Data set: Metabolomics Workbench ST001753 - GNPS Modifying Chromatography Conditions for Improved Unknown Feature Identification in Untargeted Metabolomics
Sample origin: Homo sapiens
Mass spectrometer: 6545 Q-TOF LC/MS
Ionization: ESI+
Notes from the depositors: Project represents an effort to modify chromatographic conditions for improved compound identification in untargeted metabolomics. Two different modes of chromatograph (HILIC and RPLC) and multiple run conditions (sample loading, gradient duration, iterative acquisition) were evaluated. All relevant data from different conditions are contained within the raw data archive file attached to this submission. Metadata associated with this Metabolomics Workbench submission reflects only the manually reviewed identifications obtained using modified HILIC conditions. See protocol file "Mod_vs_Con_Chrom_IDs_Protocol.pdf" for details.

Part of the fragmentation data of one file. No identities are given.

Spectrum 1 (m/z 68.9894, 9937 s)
70-100%:
41.0390 / 55.9345 / 65.9648
30-70%:
42.0336
0-10%:
41.0687

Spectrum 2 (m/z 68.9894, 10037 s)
70-100%:
41.0210 / 55.9344
30-70%:
40.9873 / 41.0397 / 42.0337

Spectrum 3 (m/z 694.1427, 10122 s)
70-100%:
694.1415
10-30%:
100.1104
0-10%:
400.1586

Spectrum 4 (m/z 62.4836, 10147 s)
70-100%:
45.0112 / 45.0173
0-10%:
44.0137

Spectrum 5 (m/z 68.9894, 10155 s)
70-100%:
52.9415 / 55.9344
30-70%:
41.0392 / 42.0350

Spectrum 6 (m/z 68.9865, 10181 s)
70-100%:
41.0381
30-70%:
40.9876 / 55.9331
10-30%:
41.1648

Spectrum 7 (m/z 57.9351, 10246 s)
70-100%:
57.9348
10-30%:
43.0422
0-10%:
42.0336

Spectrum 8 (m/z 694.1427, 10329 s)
70-100%:
694.1334
0-10%:
600.0912 / 600.5720

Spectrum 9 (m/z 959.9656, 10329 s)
70-100%:
959.9555
30-70%:
267.1062
10-30%:
810.6344
0-10%:
267.1598 / 888.5178

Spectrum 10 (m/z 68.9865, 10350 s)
70-100%:
41.0386
30-70%:
42.0345 / 53.9396
10-30%:
55.9335
0-10%:
40.9865 / 41.0021 / 41.0732 / 42.0549 / 42.0664 / 65.9650

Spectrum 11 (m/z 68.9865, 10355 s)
70-100%:
42.0346
30-70%:
55.9346
10-30%:
52.9400
0-10%:
41.9857 / 42.0585

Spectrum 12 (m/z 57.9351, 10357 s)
70-100%:
57.9354
10-30%:
42.0339 / 43.0429
0-10%:
42.1479 / 55.9343

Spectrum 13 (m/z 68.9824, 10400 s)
70-100%:
40.4942
30-70%:
42.0350 / 50.9894 / 55.9358 / 65.9629

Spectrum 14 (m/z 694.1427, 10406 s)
70-100%:
694.1414
10-30%:
398.7708
0-10%:
435.2665 / 489.7819 / 506.0618 / 507.0651 / 581.8806 / 594.7395 / 600.0914 / 601.2516 / 648.8926

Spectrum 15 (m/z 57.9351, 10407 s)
70-100%:
57.9351
30-70%:
42.0350
10-30%:
43.0423 / 44.0506
0-10%:
55.9340 / 56.0511

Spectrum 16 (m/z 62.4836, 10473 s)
70-100%:
45.0161
30-70%:
44.0127

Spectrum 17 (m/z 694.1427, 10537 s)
70-100%:
694.1406
10-30%:
528.6830
0-10%:
412.9958 / 506.0663 / 567.8381 / 600.0867

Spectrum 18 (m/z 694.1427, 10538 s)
70-100%:
694.1383
10-30%:
506.0205 / 600.0930

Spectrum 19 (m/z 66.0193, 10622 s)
70-100%:
51.9400

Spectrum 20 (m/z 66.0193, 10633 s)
70-100%:
40.7400

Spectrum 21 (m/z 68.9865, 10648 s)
70-100%:
41.0393 / 42.0345
30-70%:
40.4945 / 47.9819
0-10%:
68.9900

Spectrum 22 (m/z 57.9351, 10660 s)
70-100%:
57.9362
30-70%:
42.0348
10-30%:
43.0416
0-10%:
42.1637 / 44.0510 / 56.0504

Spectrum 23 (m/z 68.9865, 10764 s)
70-100%:
42.0346
0-10%:
42.0647

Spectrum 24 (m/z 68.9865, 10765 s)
70-100%:
40.4957 / 41.0219 / 65.9652
30-70%:
42.0349 / 55.9349 / 62.4834
10-30%:
41.3089
0-10%:
41.0507

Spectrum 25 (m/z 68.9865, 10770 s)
70-100%:
42.0334
0-10%:
68.9885

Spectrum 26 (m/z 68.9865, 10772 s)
70-100%:
65.9654
30-70%:
41.0393
10-30%:
47.5055 / 49.9877
0-10%:
52.9399 / 65.9952 / 66.0093
